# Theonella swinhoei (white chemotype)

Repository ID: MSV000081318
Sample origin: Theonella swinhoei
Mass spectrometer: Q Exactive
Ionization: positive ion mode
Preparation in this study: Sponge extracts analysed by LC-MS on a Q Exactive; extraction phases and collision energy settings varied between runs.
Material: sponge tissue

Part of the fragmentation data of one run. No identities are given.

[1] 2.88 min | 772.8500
Major, >40%:
158.9642 204.9570
Moderate, 10-40%:
226.9515
Minor, <10%:
116.0743 167.2101 190.9630 206.9546 239.8373 693.3403 729.6063

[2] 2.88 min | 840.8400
Major, >40%:
158.9640 204.9573
Moderate, 10-40%:
226.9513 272.9440
Minor, <10%:
122.9250 161.0952 205.9591 206.9550 274.9429 287.8109 339.9223 416.1309

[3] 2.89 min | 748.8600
Major, >40%:
158.9643 204.9568
Moderate, 10-40%:
272.9440
Minor, <10%:
117.8361 176.9618 205.9572 206.9545 226.9523 290.9411 378.9265

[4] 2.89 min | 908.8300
Major, >40%:
158.9642 204.9570
Moderate, 10-40%:
205.9595 226.9521 272.9454 318.9378
Minor, <10%:
297.8242 319.9396 408.8514 454.7179 478.8643 494.1743

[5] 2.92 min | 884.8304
Major, >40%:
90.9773
Moderate, 10-40%:
158.9642 204.9572
Minor, <10%:
114.9911 164.9210 226.9525 272.9436 485.1523 506.7740 690.0123

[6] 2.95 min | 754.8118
Major, >40%:
90.9775 164.9204
Moderate, 10-40%:
278.9008
Minor, <10%:
79.9609 92.1128 106.9505 120.0035 127.8754 158.9643 231.8237 232.9080 293.9120 370.1314

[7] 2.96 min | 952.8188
Major, >40%:
90.9772 158.9642
Moderate, 10-40%:
92.1054 120.0034 204.9564
Minor, <10%:
135.9777 164.9209 188.1913 225.2196 226.9534 272.9442 312.7724 327.7289 333.3792 357.1435 584.5547 593.3077 765.5604

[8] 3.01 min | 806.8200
Major, >40%:
112.8959 169.9861 185.9599
Moderate, 10-40%:
114.8933 120.0033 135.9774 201.9344
Minor, <10%:
136.9819 196.8652 254.8229 316.9826 439.7362 553.3961 747.2266 755.5075

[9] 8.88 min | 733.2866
Major, >40%:
138.0914
Moderate, 10-40%:
92.1122 120.0809 147.0440 167.0929 330.1459
Minor, <10%:
64.9993 67.9404 111.9424 114.1398 139.0946 149.0196 152.0696 155.0812 173.0599 183.0772 185.0595 298.1241 302.1499 348.1558

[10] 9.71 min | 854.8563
Major, >40%:
136.0759 233.1281
Moderate, 10-40%:
155.0813 221.0918 347.1726 824.7675
Minor, <10%:
119.0491 140.1263 154.0617 233.0921 238.2344 287.8990 669.3295

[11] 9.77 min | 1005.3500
Major, >40%:
185.0985
Moderate, 10-40%:
184.0907 224.1056 235.1225 269.1114 328.1852 719.0175
Minor, <10%:
159.0918 214.0056 286.2995 316.0851 351.4097 563.5910 586.9481 917.2063

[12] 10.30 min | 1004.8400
Major, >40%:
185.0978
Moderate, 10-40%:
184.0910 186.1056 235.1232 269.1115 328.1853
Minor, <10%:
159.0921 165.0496 175.0576 212.0086 214.0052 228.1162 312.3187 315.3708 327.9505 338.0739 338.1470 393.1072 425.1353 455.8880 476.3835 886.9376

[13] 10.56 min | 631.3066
Major, >40%:
70.0659
Moderate, 10-40%:
141.1019 166.0864 169.0970
Minor, <10%:
50.0482 93.8790 94.8737 98.8877 120.0810 183.1133 464.0253

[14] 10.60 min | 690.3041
Major, >40%:
147.0441
Moderate, 10-40%:
119.0495 136.0757
Minor, <10%:
127.0978 148.0472 165.0541 182.0813 234.1234 302.9725 316.9595 680.0867

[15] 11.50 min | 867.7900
Major, >40%:
165.0701 166.0779 181.1010 209.0964
Moderate, 10-40%:
120.0811 182.1039 191.0853 194.0726
Minor, <10%:
160.1109 167.0821 212.0065 214.0058 219.0913 352.2674

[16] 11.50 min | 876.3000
Major, >40%:
165.0701 166.0778 181.1012 209.0964
Moderate, 10-40%:
191.0851 194.0730 219.0915
Minor, <10%:
141.0701 153.0702 167.0820 179.0851 182.1048 184.1131 195.0764 210.1001 212.0067 214.0049 226.1221 338.1468 615.7276 696.9836 756.7091

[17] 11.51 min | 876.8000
Major, >40%:
165.0703 166.0779 181.1015 209.0963
Moderate, 10-40%:
167.0830 182.1055 191.0855 194.0734 706.7371
Minor, <10%:
128.0347 153.0696 160.9623 192.0892 210.0999 212.0677 226.1234 699.3658

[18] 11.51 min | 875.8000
Major, >40%:
165.0699 166.0777 181.1012 209.0962
Moderate, 10-40%:
167.0822 194.0727
Minor, <10%:
129.0699 141.0696 182.1046 191.0851 212.0073 214.0052 226.1228 271.2902 271.7662 374.1398 671.9570 682.6412

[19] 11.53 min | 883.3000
Major, >40%:
165.0699 166.0779 181.1013 209.0961
Moderate, 10-40%:
129.0695 141.0701 153.0695 167.0819 179.0856 182.1045 184.1123 191.0851 194.0728 210.0990 212.0070 214.0056 226.1224 338.1464
Minor, <10%:
131.0492 190.0773 198.1269 219.0907

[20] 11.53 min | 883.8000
Major, >40%:
165.0698 166.0777 181.1012 194.0728 209.0962
Moderate, 10-40%:
129.0698 167.0820 182.1048 184.1120 191.0860 212.0063 214.0048 226.1226 338.1466
Minor, <10%:
131.0495 141.0695 153.0698 179.0855 184.0721 189.0707 210.0994 219.0916

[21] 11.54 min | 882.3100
Major, >40%:
165.0700 166.0778 181.1012 209.0962
Moderate, 10-40%:
153.0697 167.0828 179.0854 182.1046 184.1116 191.0859 194.0726 212.0064 214.0051 219.0919 226.1225 338.1457
Minor, <10%:
129.0699 131.0491 141.0700 188.0818 198.1276 210.1001

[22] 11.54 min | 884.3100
Major, >40%:
165.0699 166.0777 181.1009 209.0962
Moderate, 10-40%:
167.0816 184.1122 191.0854 194.0730 214.0053 226.1227 338.1457
Minor, <10%:
129.0700 131.0490 153.0694 179.0862 182.1043 198.1279 210.0994 212.0063 219.0918 251.1139 753.4153

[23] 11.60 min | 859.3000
Major, >40%:
165.0700 166.0778 181.1011 209.0960
Moderate, 10-40%:
120.0808 167.0816 182.1043 191.0853 194.0726 219.0916 338.1456
Minor, <10%:
141.0699 153.0701 179.0859 184.1119 190.0780 210.0991 212.0073 212.0668 214.0049 226.1234 744.2766

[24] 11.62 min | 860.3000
Major, >40%:
165.0699 166.0779 181.1012 209.0962
Moderate, 10-40%:
120.0812 167.0817 182.1049 191.0850 194.0728 210.0998 226.1227 338.1464
Minor, <10%:
141.0700 153.0696 190.0777 195.0765 212.0072 212.0664 214.0059 219.0918 309.1202 589.0828

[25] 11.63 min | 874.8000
Major, >40%:
165.0700 166.0777 181.1012 209.0962
Moderate, 10-40%:
167.0813 182.1049 191.0854 194.0727 210.0997 338.1456
Minor, <10%:
141.0700 153.0699 179.0855 184.1121 189.0703 190.0778 195.0746 212.0071 214.0049 219.0917 226.1225 251.1136

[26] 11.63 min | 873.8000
Major, >40%:
165.0700 166.0778 181.1012 209.0962
Moderate, 10-40%:
167.0812 182.1048 191.0856 194.0727 210.0996 214.0049 219.0915 338.1458
Minor, <10%:
129.0706 141.0699 153.0700 179.0854 184.1121 189.0700 190.0772 195.0746 212.0071 226.1227

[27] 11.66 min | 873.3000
Major, >40%:
165.0700 166.0778 181.1012 209.0962
Moderate, 10-40%:
167.0812 182.1051 191.0855 194.0727 210.0995 338.1457
Minor, <10%:
141.0698 153.0698 179.0852 184.1123 189.0692 190.0772 195.0747 212.0071 214.0051 219.0916 226.1223 251.1135

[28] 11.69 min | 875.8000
Major, >40%:
165.0700 166.0777 181.1012 209.0961
Moderate, 10-40%:
167.0812 182.1049 191.0855 194.0728 210.0994 214.0048 338.1458
Minor, <10%:
141.0701 153.0700 179.0853 184.1120 189.0699 190.0771 192.0891 195.0755 212.0071 219.0915 226.1224

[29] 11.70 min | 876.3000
Major, >40%:
165.0700 166.0777 181.1012 209.0962
Moderate, 10-40%:
167.0811 182.1048 191.0853 194.0727 210.0997 214.0047 219.0917
Minor, <10%:
141.0699 153.0701 179.0850 184.1122 189.0700 190.0773 192.0889 195.0752 212.0070 226.1228 338.1464

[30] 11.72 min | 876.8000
Major, >40%:
165.0700 166.0777 181.1012 209.0962
Moderate, 10-40%:
167.0812 182.1047 191.0856 194.0728 210.1000 214.0049 219.0919
Minor, <10%:
141.0698 153.0702 179.0851 184.1123 190.0773 190.0979 192.0891 195.0750 226.1231 338.1455 340.1614

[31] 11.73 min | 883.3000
Major, >40%:
165.0700 166.0777 181.1012 209.0962
Moderate, 10-40%:
167.0814 182.1049 191.0855 194.0727 210.0996 212.0071 214.0048 219.0916 226.1227 338.1456
Minor, <10%:
131.0492 141.0701 153.0700 179.0853 184.1119 189.0703 190.0775 195.0751

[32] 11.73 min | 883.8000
Major, >40%:
165.0699 166.0777 181.1012 209.0961
Moderate, 10-40%:
167.0813 182.1046 191.0855 194.0727 210.0994 212.0069 214.0048 338.1462
Minor, <10%:
129.0702 141.0700 153.0701 179.0851 184.1121 189.0704 190.0772 195.0744 219.0914 226.1224

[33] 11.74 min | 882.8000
Major, >40%:
165.0701 166.0778 181.1012 209.0961
Moderate, 10-40%:
167.0814 182.1047 191.0854 194.0728 210.0996 214.0049 219.0916 338.1461
Minor, <10%:
129.0697 141.0699 153.0699 179.0853 184.1119 189.0702 190.0778 195.0766 212.0072 226.1225

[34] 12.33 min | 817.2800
Major, >40%:
120.0809 165.0699 166.0779 181.1010 194.0727 209.0961
Moderate, 10-40%:
153.0706 167.0823 191.0859
Minor, <10%:
142.8692 179.0847 182.1046 200.8729 210.0995 211.0836 212.0066 214.0057 215.7538 222.9993 352.1467 648.7639

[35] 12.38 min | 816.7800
Major, >40%:
120.0810 165.0699 166.0779 181.1011 209.0962
Moderate, 10-40%:
182.1039 191.0857 194.0723
Minor, <10%:
164.0437 167.0814 184.1119 195.0790 210.0998 214.0043 242.1801 251.0784 314.0472 330.1244 342.8831 498.9568 521.5053 623.6111

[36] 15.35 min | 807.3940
Major, >40%:
120.0810
Moderate, 10-40%:
143.1179 175.0897 189.0697 203.0845 245.1647
Minor, <10%:
121.0846 127.0865 177.1030 205.0966 208.1513 217.0976 222.1262 234.1687 259.1815 262.1221 279.1491 371.1355 404.3502 458.9398

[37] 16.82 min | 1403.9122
Major, >40%:
495.3298
Moderate, 10-40%:
167.0677 211.0943 496.3335
Minor, <10%:
281.1735 335.2187 477.3211 504.8097 633.3356 843.1657

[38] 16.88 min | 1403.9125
Major, >40%:
495.3303 496.3313
Moderate, 10-40%:
167.0684
Minor, <10%:
101.0200 126.9912 194.7885 211.0948 281.1706 335.2206 422.3645 450.7817 497.3353

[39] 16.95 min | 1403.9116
Major, >40%:
495.3295
Moderate, 10-40%:
167.0680 211.0940 335.2204 496.3328
Minor, <10%:
263.1613 281.1721 345.2032 351.2496 363.1788 379.2450 463.3034 477.3211 497.3392 691.4414

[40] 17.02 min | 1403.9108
Major, >40%:
495.3296
Moderate, 10-40%:
167.0679 211.0942 335.2195 496.3332
Minor, <10%:
281.1729 336.2226 345.2038 363.1759 379.2447 477.3165 497.3348

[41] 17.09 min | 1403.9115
Major, >40%:
495.3295 496.3340
Moderate, 10-40%:
167.0689 211.0930 281.1720 335.2189
Minor, <10%:
345.2013 363.1773 407.2029 463.3033 477.3173 497.3350 673.4639 1015.4938

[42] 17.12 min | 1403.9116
Major, >40%:
495.3291
Moderate, 10-40%:
167.0679 211.0941 335.2193 496.3330
Minor, <10%:
281.1718 345.2048 363.1773 463.3030 477.3176 673.4639 779.1426 965.2831

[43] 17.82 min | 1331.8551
Major, >40%:
481.3140
Moderate, 10-40%:
92.1124 482.3164
Minor, <10%:
96.9182 140.0729 211.0949 219.1017 281.1711 340.9702 359.9127 431.2757 433.8713 590.9978 616.7127 634.7914 691.4056 710.9434 936.2810 1075.3564 1093.4036

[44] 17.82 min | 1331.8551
Major, >40%:
481.3133
Moderate, 10-40%:
92.1053 482.3178
Minor, <10%:
167.0675 211.0939 273.7578 379.3681 473.9828 693.8904 718.3643 745.4610 745.5988 940.0729

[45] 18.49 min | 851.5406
Major, >40%:
437.2658
Moderate, 10-40%:
92.1055 289.1400 438.2699
Minor, <10%:
115.1115 116.0352 284.8619 754.9299

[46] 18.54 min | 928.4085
Major, >40%:
105.0340 149.0232
Moderate, 10-40%:
69.0706 217.0871
Minor, <10%:
70.9283 191.1067 231.9860 253.0492 392.3060 527.1234 591.4194 627.5872

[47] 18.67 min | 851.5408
Major, >40%:
437.2659
Moderate, 10-40%:
289.1408 438.2711
Minor, <10%:
66.9016 69.0298 238.0302 301.7770 425.3952 475.4289 553.6631 750.7598

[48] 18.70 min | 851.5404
Major, >40%:
437.2666
Moderate, 10-40%:
289.1410 438.2715
Minor, <10%:
290.6879 579.9790 584.7648 717.5309 748.6853

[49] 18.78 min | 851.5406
Major, >40%:
437.2675
Moderate, 10-40%:
92.1126 289.1416 438.2693
Minor, <10%:
105.0211 152.0484 439.2704 825.1898

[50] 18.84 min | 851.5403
Major, >40%:
437.2661
Moderate, 10-40%:
289.1407 438.2693
Minor, <10%:
82.9132 85.1170 149.0237 290.3322 562.1848 714.2152 755.9268

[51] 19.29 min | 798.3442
Major, >40%:
105.0339
Moderate, 10-40%:
69.0707 92.1119 191.1068 253.0475
Minor, <10%:
56.0623 57.0771 71.8821 82.9589 90.8769 112.9055 123.0440 149.0238 217.0858 260.0466 529.3228 580.5891 725.1605

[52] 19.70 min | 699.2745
Major, >40%:
69.0706 105.0339
Moderate, 10-40%:
123.0443 149.0236 191.1068 217.0866 253.1072
Minor, <10%:
62.8925 85.1125 105.0794 106.0370 162.0031 167.0335 225.0344 270.2245 345.0499 614.7996

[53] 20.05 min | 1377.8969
Major, >40%:
513.3401
Moderate, 10-40%:
495.3306 514.3417
Minor, <10%:
192.0357 211.0928 295.1872 404.9184 427.4045 463.2992 496.3374 1196.2354 1260.6396

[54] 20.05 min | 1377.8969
Major, >40%:
495.3297 513.3410
Moderate, 10-40%:
514.3414
Minor, <10%:
152.0817 160.0475 167.0681 188.8527 353.2304 496.3331 864.4150

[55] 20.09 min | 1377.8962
Major, >40%:
495.3290 513.3398 514.3416
Moderate, 10-40%:
496.3332 515.3441
Minor, <10%:
133.1027 167.0670 211.0943 281.8567 286.2668 295.1864 353.2289 395.3142 435.4448 582.2816 774.4187

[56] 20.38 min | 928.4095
Major, >40%:
105.0338 149.0235
Moderate, 10-40%:
69.0708 191.1067
Minor, <10%:
150.0264 235.0973 317.6626 664.3655 725.7892

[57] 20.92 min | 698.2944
Major, >40%:
105.0339
Moderate, 10-40%:
69.0705 191.1072
Minor, <10%:
75.0697 106.0373 408.0510 408.1114

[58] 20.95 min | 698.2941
Major, >40%:
105.0340
Moderate, 10-40%:
69.0707 92.1054 191.1073
Minor, <10%:
51.9570 86.9702 106.0374

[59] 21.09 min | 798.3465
Major, >40%:
69.0707 105.0340
Moderate, 10-40%:
149.0230
Minor, <10%:
106.0377 123.0443 129.8959 147.1078 191.1066 192.1128 217.0865 243.1014 253.0513 265.0450 755.1106

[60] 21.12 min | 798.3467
Major, >40%:
105.0339
Moderate, 10-40%:
69.0707 149.0235 191.1065
Minor, <10%:
66.9477 68.9861 92.1054 95.0495 106.0370 123.0443 199.0754 217.0865 253.0490 549.5765

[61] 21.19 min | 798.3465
Major, >40%:
105.0341
Moderate, 10-40%:
69.0706 191.1068
Minor, <10%:
143.9353 149.0230 677.5015 726.0511

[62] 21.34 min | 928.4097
Major, >40%:
105.0339 149.0235
Moderate, 10-40%:
69.0706 191.1063 217.0861
Minor, <10%:
123.0447 150.0267 167.0341 253.0494 253.1071 392.2737 406.4252 578.7180

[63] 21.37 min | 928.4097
Major, >40%:
149.0234
Moderate, 10-40%:
69.0706 105.0339 217.0852
Minor, <10%:
150.0267 191.1073 253.0508 253.1087 413.9589 576.8439 602.9464 629.5636 755.0889 755.2130 843.5911
